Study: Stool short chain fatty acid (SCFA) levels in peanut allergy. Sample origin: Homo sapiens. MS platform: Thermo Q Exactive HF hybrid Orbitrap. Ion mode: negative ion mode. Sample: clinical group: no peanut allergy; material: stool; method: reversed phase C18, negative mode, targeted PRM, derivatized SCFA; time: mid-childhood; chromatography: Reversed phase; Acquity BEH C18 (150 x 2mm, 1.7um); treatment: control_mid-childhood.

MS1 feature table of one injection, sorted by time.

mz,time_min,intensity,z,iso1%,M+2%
177.077,8.22,6.6e5,-,-,-
172.062,8.22,5.8e5,1,9,-
151.062,8.22,3.1e5,-,-,-
151.050,8.22,2.5e5,-,-,-
172.051,8.22,2.4e5,-,-,-
196.062,8.22,2.4e5,-,-,-
262.095,8.22,1.9e5,-,-,-
159.030,8.22,1.7e5,-,-,-
185.083,8.22,1.7e5,-,-,-
253.084,8.22,1.6e5,1,21,-
231.100,8.22,1.6e5,-,-,-
248.079,8.22,1.5e5,-,-,-
256.084,8.22,1.5e5,-,-,-
200.067,8.22,1.5e5,-,-,-
170.046,8.22,1.4e5,-,-,-
180.041,8.22,1.4e5,-,-,-
300.121,8.22,1.4e5,-,-,-
223.074,8.22,1.3e5,-,-,-
257.116,8.22,1.3e5,-,-,-
212.057,8.22,1.3e5,-,-,-
261.111,8.22,1.2e5,-,-,-
239.105,8.22,1.2e5,-,-,-
242.068,8.22,1.1e5,-,-,-
176.065,8.22,1.1e5,-,-,-
179.093,8.22,1.1e5,-,-,-
212.067,8.22,1.1e5,-,-,-
174.041,8.22,1.1e5,-,-,-
301.106,8.22,1.1e5,-,-,-
158.071,8.22,1.0e5,-,-,-
155.056,8.22,1.0e5,-,-,-
309.122,8.22,9.9e4,1,33,-
316.116,8.22,9.9e4,-,-,-
286.106,8.22,9.8e4,-,-,-
222.099,8.22,9.7e4,-,-,-
272.116,8.22,9.6e4,-,-,-
206.104,8.22,9.0e4,-,-,-
287.090,8.22,8.7e4,-,-,-
245.116,8.22,8.7e4,-,-,-
281.116,8.22,8.7e4,-,-,-
266.116,8.22,8.3e4,-,-,-
219.052,8.22,7.8e4,-,-,-
284.090,8.22,7.5e4,-,-,-
328.117,8.22,7.5e4,-,-,-
252.110,8.22,7.4e4,-,-,-
176.093,8.22,7.4e4,-,-,-
224.068,8.22,7.3e4,-,-,-
169.072,8.22,7.1e4,-,-,-
326.137,8.22,7.0e4,-,-,-
331.116,8.22,6.9e4,-,-,-
192.052,8.22,6.8e4,-,-,-
151.012,8.22,6.8e4,-,-,-
314.137,8.22,6.7e4,-,-,-
319.116,8.22,6.6e4,-,-,-
167.065,8.22,6.2e4,-,-,-
335.138,8.22,6.0e4,-,-,-
190.081,8.22,6.0e4,-,-,-
296.090,8.22,5.9e4,-,-,-
311.138,8.22,5.9e4,-,-,-
244.120,8.22,5.8e4,-,-,-
278.126,8.22,5.7e4,-,-,-
253.121,8.22,5.6e4,-,-,-
254.116,8.22,5.5e4,-,-,-
227.093,8.22,5.5e4,-,-,-
160.051,8.23,6.2e5,-,-,-
161.046,8.23,6.0e5,1,9,22
152.046,8.23,5.8e5,-,-,-
191.057,8.23,5.3e5,-,-,-
205.073,8.23,5.0e5,1,10,-
216.089,8.23,4.9e5,-,-,-
188.057,8.23,4.2e5,-,-,-
201.078,8.23,4.1e5,-,-,-
232.084,8.23,3.7e5,-,-,-
155.045,8.23,3.5e5,-,-,-
220.084,8.23,3.4e5,-,-,-
228.089,8.23,3.3e5,-,-,-
154.061,8.23,3.2e5,-,-,-
217.073,8.23,2.9e5,-,-,-
203.057,8.23,2.9e5,-,-,-
207.088,8.23,2.8e5,-,-,-
218.068,8.23,2.7e5,-,-,-
176.057,8.23,2.7e5,-,-,-
219.088,8.23,2.7e5,-,-,-
229.084,8.23,2.7e5,-,-,-
200.057,8.23,2.7e5,-,-,-
209.068,8.23,2.5e5,-,-,-
246.100,8.23,2.5e5,-,-,-
167.057,8.23,2.4e5,-,-,-
200.094,8.23,2.4e5,-,-,-
244.084,8.23,2.4e5,-,-,-
169.051,8.23,2.3e5,-,-,-
210.078,8.23,2.3e5,-,-,-
259.095,8.23,2.2e5,-,-,-
170.056,8.23,2.1e5,-,-,-
158.035,8.23,2.1e5,1,18,-
223.084,8.23,2.1e5,-,-,-
155.035,8.23,2.1e5,-,-,-
162.078,8.23,2.1e5,-,-,-
226.073,8.23,2.0e5,-,-,-
181.072,8.23,2.0e5,-,-,-
178.073,8.23,2.0e5,-,-,-
273.111,8.23,1.9e5,-,-,-
230.068,8.23,1.9e5,-,-,-
242.105,8.23,1.8e5,-,-,-
234.099,8.23,1.7e5,-,-,-
250.094,8.23,1.7e5,-,-,-
218.104,8.23,1.7e5,-,-,-
212.094,8.23,1.7e5,-,-,-
271.095,8.23,1.7e5,-,-,-
235.083,8.23,1.6e5,-,-,-
211.073,8.23,1.6e5,-,-,-
236.079,8.23,1.5e5,-,-,-
185.046,8.23,1.5e5,-,-,-
285.111,8.23,1.5e5,-,-,-
215.094,8.23,1.4e5,-,-,-
269.116,8.23,1.4e5,-,-,-
169.061,8.23,1.3e5,-,-,-
211.083,8.23,1.3e5,-,-,-
197.068,8.23,1.3e5,-,-,-
192.088,8.23,1.3e5,-,-,-
153.030,8.23,1.2e5,-,-,-
195.088,8.23,1.2e5,-,-,-
312.122,8.23,1.2e5,-,-,-
215.057,8.23,1.2e5,-,-,-
283.095,8.23,1.2e5,-,-,-
247.083,8.23,1.2e5,-,-,-
276.110,8.23,1.1e5,-,-,-
298.106,8.23,1.1e5,-,-,-
210.088,8.23,1.1e5,-,-,-
260.079,8.23,1.1e5,-,-,-
289.106,8.23,1.1e5,-,-,-
245.079,8.23,1.1e5,-,-,-
238.073,8.23,1.0e5,-,-,-
294.111,8.23,1.0e5,-,-,-
254.105,8.23,1.0e5,-,-,-
153.066,8.23,9.9e4,-,-,-
277.105,8.23,9.9e4,-,-,-
303.121,8.23,9.7e4,-,-,-
207.052,8.23,9.7e4,-,-,-
157.061,8.23,9.4e4,-,-,-
221.104,8.23,9.4e4,-,-,-
167.045,8.23,9.2e4,-,-,-
270.100,8.23,9.1e4,-,-,-
275.090,8.23,9.0e4,-,-,-
278.089,8.23,8.7e4,-,-,-
202.062,8.23,8.3e4,-,-,-
188.046,8.23,8.2e4,-,-,-
186.042,8.23,8.2e4,-,-,-
234.063,8.23,8.0e4,-,-,-
233.104,8.23,7.9e4,-,-,-
280.105,8.23,7.8e4,-,-,-
288.110,8.23,7.7e4,-,-,-
233.079,8.23,7.7e4,-,-,-
214.110,8.23,7.5e4,-,-,-
197.058,8.23,7.5e4,-,-,-
156.040,8.23,7.4e4,-,-,-
158.054,8.23,7.2e4,-,-,-
266.090,8.23,7.2e4,-,-,-
252.089,8.23,7.1e4,-,-,-
201.041,8.23,7.1e4,-,-,-
292.105,8.23,7.1e4,-,-,-
315.121,8.23,7.0e4,-,-,-
265.084,8.23,6.9e4,-,-,-
342.132,8.23,6.9e4,-,-,-
153.077,8.23,6.9e4,-,-,-
204.052,8.23,6.9e4,-,-,-
291.121,8.23,6.8e4,-,-,-
183.052,8.23,6.7e4,-,-,-
330.132,8.23,6.5e4,-,-,-
162.041,8.23,6.4e4,-,-,-
302.101,8.23,6.3e4,-,-,-
158.056,8.23,6.3e4,-,-,-
265.094,8.23,6.2e4,-,-,-
242.079,8.23,6.1e4,-,-,-
295.106,8.23,6.0e4,-,-,-
299.090,8.23,6.0e4,-,-,-
321.122,8.23,6.0e4,-,-,-
305.100,8.23,5.9e4,-,-,-
286.095,8.23,5.7e4,-,-,-
272.079,8.23,5.7e4,-,-,-
153.041,8.23,5.5e4,-,-,-
340.116,8.23,5.3e4,-,-,-
283.106,8.23,5.3e4,-,-,-
313.117,8.23,5.3e4,-,-,-
235.074,8.23,5.3e4,-,-,-
306.111,8.23,5.3e4,-,-,-
272.090,8.23,5.3e4,-,-,-
313.106,8.23,5.2e4,-,-,-
187.062,8.23,6.6e5,1,8,-
202.073,8.23,6.0e5,1,10,17
193.072,8.23,5.0e5,1,11,-
173.046,8.23,4.6e5,1,10,-
194.057,8.23,3.1e5,-,-,-
174.067,8.23,2.9e5,-,-,-
158.046,8.23,2.7e5,-,-,-
176.046,8.23,2.7e5,-,-,-
182.056,8.23,2.4e5,-,-,-
177.041,8.23,2.3e5,-,-,-
206.068,8.23,2.1e5,-,-,-
203.093,8.23,2.1e5,-,-,-
190.062,8.23,2.0e5,-,-,-
